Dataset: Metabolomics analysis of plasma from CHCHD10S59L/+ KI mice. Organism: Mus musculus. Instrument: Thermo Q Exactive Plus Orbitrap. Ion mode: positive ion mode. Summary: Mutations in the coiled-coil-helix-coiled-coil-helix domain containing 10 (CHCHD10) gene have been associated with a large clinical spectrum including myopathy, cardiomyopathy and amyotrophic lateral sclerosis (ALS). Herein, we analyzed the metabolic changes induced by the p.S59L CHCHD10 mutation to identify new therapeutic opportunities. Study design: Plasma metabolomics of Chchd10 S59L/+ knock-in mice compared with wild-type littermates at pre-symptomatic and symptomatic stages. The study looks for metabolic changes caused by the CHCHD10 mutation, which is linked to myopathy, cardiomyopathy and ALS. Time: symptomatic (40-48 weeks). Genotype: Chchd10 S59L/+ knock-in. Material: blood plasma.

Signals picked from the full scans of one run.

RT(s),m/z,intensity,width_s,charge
124,154.123,5.0e7,9,1
124,197.129,1.1e7,9,1
124,137.096,3.3e6,9,-
124,282.280,2.3e7,2,1
124,325.249,1.2e7,1,1
124,296.259,9.3e6,1,1
124,170.118,5.5e6,1,-
124,256.264,3.6e6,2,1
124,280.264,3.6e6,2,1
127,239.150,4.4e6,6,1
127,296.259,3.1e6,1,-
128,285.182,3.7e6,10,1
131,141.091,8.6e6,6,1
132,137.046,3.1e7,5,1
132,176.129,6.0e6,6,-
132,158.118,5.7e6,6,-
133,154.050,6.0e6,5,1
134,375.211,4.1e7,5,1
134,153.066,1.7e7,5,1
134,136.040,3.9e6,5,-
135,344.215,5.7e6,5,-
136,74.097,3.0e6,20,-
137,157.134,1.3e7,7,1
137,200.140,1.2e7,7,1
137,140.107,5.3e6,7,1
138,431.238,3.3e6,6,-
139,379.195,2.9e6,7,-
139,429.222,5.9e6,7,-
140,242.139,9.9e6,8,1
140,186.222,6.1e6,11,1
142,264.121,3.7e6,3,1
142,61.041,2.8e6,2,-
143,125.016,3.7e7,7,1
143,179.063,1.6e7,6,1
143,206.074,3.2e6,6,-
143,224.084,2.1e8,6,1
143,207.058,7.3e7,6,1
143,375.211,1.5e8,5,1
145,203.053,1.4e7,12,-
150,198.098,7.2e6,7,1
150,180.087,5.7e6,9,1
150,180.033,4.3e6,6,1
151,289.177,3.0e6,5,1
151,162.076,2.9e6,14,-
153,137.046,1.9e7,7,-
153,240.171,5.6e6,9,1
153,427.118,3.7e6,6,1
153,144.066,3.1e6,13,1
155,273.049,3.9e6,3,1
156,257.075,6.9e6,3,1
156,431.238,4.1e6,6,1
157,136.062,5.5e6,6,-
158,170.118,4.8e6,1,1
158,325.249,3.4e6,1,1
159,112.051,3.7e6,5,1
160,186.149,2.8e6,9,1
161,254.095,7.2e6,9,-
167,375.211,8.0e6,1,-
167,342.140,3.2e6,1,-
170,256.300,5.0e6,17,1
171,221.111,8.9e6,13,-
171,375.211,8.5e6,1,1
171,325.249,3.5e6,1,1
172,530.342,2.9e6,27,1
172,240.079,2.8e7,10,1
172,342.140,5.8e6,3,-
173,375.211,2.8e6,2,-
174,333.164,3.1e7,16,1
175,342.140,3.4e6,2,-
176,112.051,2.9e6,7,1
180,139.051,2.9e6,6,1
180,166.073,2.9e6,6,1
180,282.280,4.2e6,1,1
180,325.249,3.0e6,1,1
184,240.079,8.6e7,5,-
184,195.057,9.1e6,5,1
184,177.047,3.9e6,6,1
185,242.076,2.8e7,5,1
185,241.082,1.2e7,5,-
186,118.087,3.4e6,49,-
188,238.060,5.3e6,3,1
189,214.155,1.2e7,9,-
189,171.149,1.2e7,9,-
189,154.123,6.0e6,4,-
190,125.016,6.3e7,12,-
190,208.061,6.6e6,12,-
190,209.055,1.6e7,12,-
190,154.123,6.4e6,5,-
191,220.089,1.9e7,12,1
191,163.031,3.6e6,12,-
191,189.047,2.9e6,12,-
191,207.058,5.3e7,12,-
191,152.026,3.2e6,13,-
192,238.100,1.6e9,12,1
192,389.190,2.8e6,14,-
192,127.013,1.8e7,12,-
192,325.249,5.3e6,1,-
192,333.164,5.2e6,1,-
192,342.141,3.5e6,3,1
192,170.118,3.2e6,2,-
192,282.280,2.9e6,1,-
194,126.019,4.7e6,13,-
194,241.100,7.7e7,12,-
194,319.148,1.9e7,14,-
194,179.063,1.8e7,12,1
194,222.086,5.9e6,12,1
194,238.197,3.6e6,7,-
195,242.103,5.4e6,12,-
195,303.117,4.9e6,11,-
195,320.152,3.9e6,13,-
197,306.136,5.4e6,11,-
197,146.081,5.3e6,3,1
198,305.133,2.7e7,11,-
205,112.051,1.9e7,14,-
205,244.093,5.3e6,7,1
205,170.082,6.6e6,4,1
205,487.180,5.9e6,6,1
205,359.143,4.5e6,11,-
212,455.190,2.8e6,6,1
222,305.133,4.9e7,10,1
225,126.067,2.9e6,8,1
227,253.101,3.6e6,6,1
227,177.103,2.8e6,13,-
227,160.076,2.1e7,13,1
231,418.254,4.8e6,13,-
231,114.067,2.0e8,7,1
231,227.126,8.0e6,6,1
234,116.071,3.4e6,216,-
235,339.229,6.9e7,9,1
237,254.095,2.4e7,10,1
242,311.197,4.0e6,7,-
244,122.097,3.3e6,67,-
247,446.249,3.4e7,20,1
248,402.213,2.7e6,6,1
251,359.143,6.7e6,9,1
253,189.087,1.0e7,6,1
253,130.050,3.5e6,6,1
258,254.095,1.5e7,8,-
258,434.248,6.8e6,13,1
260,256.092,4.8e6,8,1
266,300.291,2.8e6,11,1
270,432.233,3.3e6,13,1
276,420.233,3.5e6,11,1
278,118.087,3.2e6,171,-
279,126.022,1.2e8,9,-
279,108.012,3.7e6,9,-
279,251.037,4.7e6,8,1
280,127.026,2.9e6,9,-
280,128.018,5.6e6,9,1
283,272.259,5.7e6,9,1
289,426.359,7.2e6,9,1
289,74.072,2.7e6,7,1
294,130.098,9.2e6,7,1
294,70.066,4.3e6,8,-
299,302.197,2.9e7,6,1
299,373.205,1.9e7,7,1
301,400.343,8.4e6,7,-
301,192.160,4.9e7,7,1
301,174.149,2.8e6,6,1
306,74.097,1.3e7,7,1
308,158.154,7.4e6,7,1
308,162.076,3.6e6,1,1
308,339.156,6.2e6,12,1
308,321.128,2.9e6,18,-
310,342.141,3.1e6,1,1
312,342.140,4.0e6,1,1
312,162.076,3.6e6,1,1
312,114.067,2.9e6,1,1
315,342.140,3.1e6,2,1
317,192.160,1.9e7,6,1
317,372.312,2.9e6,6,1
324,146.093,7.3e6,6,1
324,162.076,5.5e6,2,1
324,342.140,3.2e6,2,1
324,143.082,3.1e6,1,-
324,114.067,3.0e6,1,-
329,170.118,2.9e6,2,1
329,114.067,2.9e6,2,-
330,143.082,2.8e6,2,1
330,162.076,4.8e6,3,1
330,342.141,3.5e6,3,1
339,167.093,5.4e6,4,1
344,170.118,3.0e6,1,-
346,116.108,2.7e6,6,-
353,159.092,5.3e6,4,-
354,188.071,1.6e8,4,1
354,205.098,8.6e7,4,1
354,321.128,1.3e7,4,1
354,146.060,1.2e7,4,1
354,118.066,7.3e6,4,1
354,144.081,5.2e6,4,1
354,132.081,2.9e6,3,1
356,132.102,4.8e6,5,1
361,202.180,2.0e7,3,1
363,838.842,7.0e6,8,-
364,566.890,3.3e7,9,-
364,634.878,2.6e7,9,1
364,702.866,2.1e7,9,1
364,770.854,1.9e7,9,-
364,804.848,5.0e6,6,1
364,736.860,3.8e6,7,-
364,498.902,4.2e7,9,1
364,362.927,5.6e7,9,1
364,294.940,1.3e7,9,-
365,226.952,3.0e8,9,1
365,90.977,1.1e8,10,-
365,158.964,1.0e8,9,-
365,430.915,7.3e7,9,1
365,172.095,3.1e6,16,-
366,200.090,4.5e6,14,-
367,567.894,3.3e6,9,-
368,216.923,6.2e6,3,-
368,420.886,3.7e6,3,1
373,141.066,3.0e6,2,1
375,346.026,6.2e6,6,-
376,120.081,4.0e7,6,1
376,166.087,4.0e7,6,1
376,210.051,2.3e7,6,-
376,103.055,4.6e6,6,1
379,122.097,3.7e6,18,-
381,202.180,1.8e8,2,1
381,102.092,2.8e6,2,1
394,132.102,7.7e7,5,1
394,86.097,5.3e7,5,1
394,176.066,1.1e7,7,1
394,87.100,3.0e6,5,-
400,338.245,2.8e6,6,1
401,226.046,4.7e6,4,1
402,182.082,1.6e7,5,1
402,136.076,6.0e6,5,1
402,165.055,5.5e6,5,1
404,257.994,3.9e6,3,1
407,208.014,2.8e6,7,-
407,794.619,3.3e6,5,1
407,626.695,5.5e6,6,-
408,122.925,1.1e8,8,1
408,290.848,6.7e7,7,1
408,206.886,6.4e7,7,1
408,542.733,2.0e7,6,1
408,458.771,1.8e7,6,1
408,710.657,3.6e6,6,1
408,628.693,3.4e6,6,-
408,374.810,5.5e6,6,1
410,274.874,2.9e6,13,1
413,834.603,1.6e7,3,1
413,832.589,5.7e6,4,1
416,76.077,2.0e7,6,-
416,848.560,7.3e6,4,1
416,151.144,5.9e6,4,1
416,225.971,3.8e6,5,1
416,810.603,6.1e7,3,1
417,809.590,1.2e7,5,-
417,150.059,1.2e7,6,1
417,794.609,2.9e6,3,1
418,806.572,1.5e8,4,1
418,844.528,1.7e7,4,1
419,796.588,2.9e6,3,1
419,804.556,3.4e6,6,1
421,820.528,3.1e7,4,1
421,782.572,1.8e8,4,1
421,150.059,3.7e6,2,-
421,454.294,3.6e6,5,1
422,768.593,4.9e6,3,1
422,812.619,3.4e7,4,1
423,780.557,2.1e7,3,1
423,818.512,3.7e6,3,1
425,800.619,1.2e7,4,1
425,822.542,8.8e6,6,1
426,789.620,2.6e7,5,1
426,824.559,2.3e7,5,1
427,786.602,4.3e8,4,1
427,784.587,1.4e8,5,1
427,125.000,3.3e6,2,-
428,782.572,4.0e7,3,1
429,772.588,2.1e7,3,1
429,343.296,3.6e6,3,1
429,770.572,3.4e6,3,1
430,798.542,1.3e7,4,1
432,146.081,8.1e6,36,-
432,125.000,4.9e6,3,-
432,98.985,3.7e6,3,-
432,760.584,2.9e8,5,1
432,184.074,1.7e7,5,-
433,125.000,4.5e6,2,-
433,98.985,3.3e6,2,-
433,758.572,7.7e8,4,1
433,756.557,1.9e7,6,1
434,780.554,6.6e6,6,1
434,746.608,4.2e6,3,1
434,796.527,3.2e7,5,1
434,744.593,3.8e6,3,1
434,746.571,6.8e6,3,1
434,744.556,6.9e6,2,1
435,802.596,4.5e6,10,1
436,732.556,2.2e7,4,1
436,818.585,3.3e6,5,-
436,770.512,2.9e6,3,1
437,816.577,2.3e7,5,1
437,800.582,2.2e7,4,1
437,798.567,7.6e6,5,1
437,730.541,3.0e6,4,1
437,734.571,2.6e7,3,1
438,814.562,7.3e6,7,1
439,796.553,2.8e6,4,1
442,775.570,3.9e6,13,-
443,788.546,4.8e7,5,1
443,772.551,4.4e7,4,1
443,826.502,5.1e6,5,1
443,810.506,3.5e6,4,1
443,794.533,2.9e6,3,1
444,150.113,3.1e7,5,1
445,172.095,3.8e6,4,1
447,378.782,3.7e6,6,2
449,120.102,1.2e7,5,1
449,102.092,4.1e6,6,1
450,246.171,4.5e6,5,1
450,818.593,1.2e7,7,1
452,816.578,5.1e6,8,-
453,72.082,5.4e7,5,1
453,118.087,5.2e7,5,1
453,758.572,2.9e6,3,1
456,828.515,4.2e6,7,1
456,812.545,3.2e6,9,1
456,790.562,3.2e7,8,1
463,159.077,3.4e6,8,1
470,282.121,2.8e6,5,1
479,678.473,1.3e7,5,1
479,680.452,3.1e6,3,1
480,676.457,4.2e6,5,1
481,232.155,2.9e7,4,1
483,104.119,5.6e6,2,-
485,60.082,4.1e6,6,1
485,104.108,8.8e8,6,1
485,105.111,5.0e7,6,1
488,694.468,3.5e6,3,1
491,662.441,4.6e6,4,1
491,664.457,4.4e6,4,-
491,650.441,3.5e7,4,1
491,672.423,3.6e6,4,1
491,688.397,3.0e6,4,-
493,186.088,6.1e6,4,-
500,666.436,1.1e7,3,1
500,813.687,6.4e6,4,1
500,811.672,6.3e6,4,1
501,74.097,4.0e6,8,1
503,636.425,1.2e7,5,1
508,652.420,2.9e6,3,1
509,146.081,5.4e6,85,-
509,660.426,3.5e6,4,1
510,160.133,2.5e8,5,1
510,120.066,1.5e7,5,1
510,74.061,6.2e6,5,1
510,102.056,5.4e6,5,1
511,632.394,3.3e6,4,1
514,137.071,2.5e7,5,1
516,676.421,4.2e6,5,1
517,622.410,3.1e6,4,-
519,646.410,3.1e6,4,1
521,130.087,1.7e7,6,1
524,218.139,3.4e7,4,1
528,703.577,2.0e7,4,1
529,638.405,3.9e6,3,1
529,701.562,8.5e6,4,1
530,118.062,2.9e6,4,1
532,90.056,2.1e7,4,1
532,622.410,1.2e7,4,1
532,689.562,2.9e6,3,1
532,606.378,7.5e6,4,1
535,116.071,2.4e8,5,1
535,70.066,4.7e7,5,1
536,620.394,3.2e6,6,1
537,650.405,3.1e6,5,1
539,106.050,6.3e6,4,1
540,610.373,8.8e6,3,1
543,638.441,2.9e6,3,1
545,594.378,1.8e7,5,1
547,132.066,8.9e6,4,1
548,575.418,3.1e6,4,1
553,118.087,2.4e7,5,1
553,72.082,2.8e6,4,1
554,580.362,3.6e6,5,1
555,596.357,9.5e6,3,1
556,568.341,9.5e6,3,1
556,144.102,2.7e6,4,1
559,148.061,1.3e7,4,1
559,130.050,3.4e6,4,1
560,544.341,1.7e7,3,1
562,524.372,9.8e7,3,1
562,184.074,3.4e6,7,1
563,546.356,6.8e6,3,1
566,522.357,6.9e7,4,1
566,90.056,9.3e6,4,1
568,552.403,1.3e7,4,1
568,510.357,2.9e6,4,-
568,146.118,3.3e7,4,1
570,85.029,5.8e6,4,1
570,145.050,4.0e6,3,1
570,204.123,7.2e8,4,1
571,133.061,3.5e6,5,1
572,520.341,1.1e8,3,1
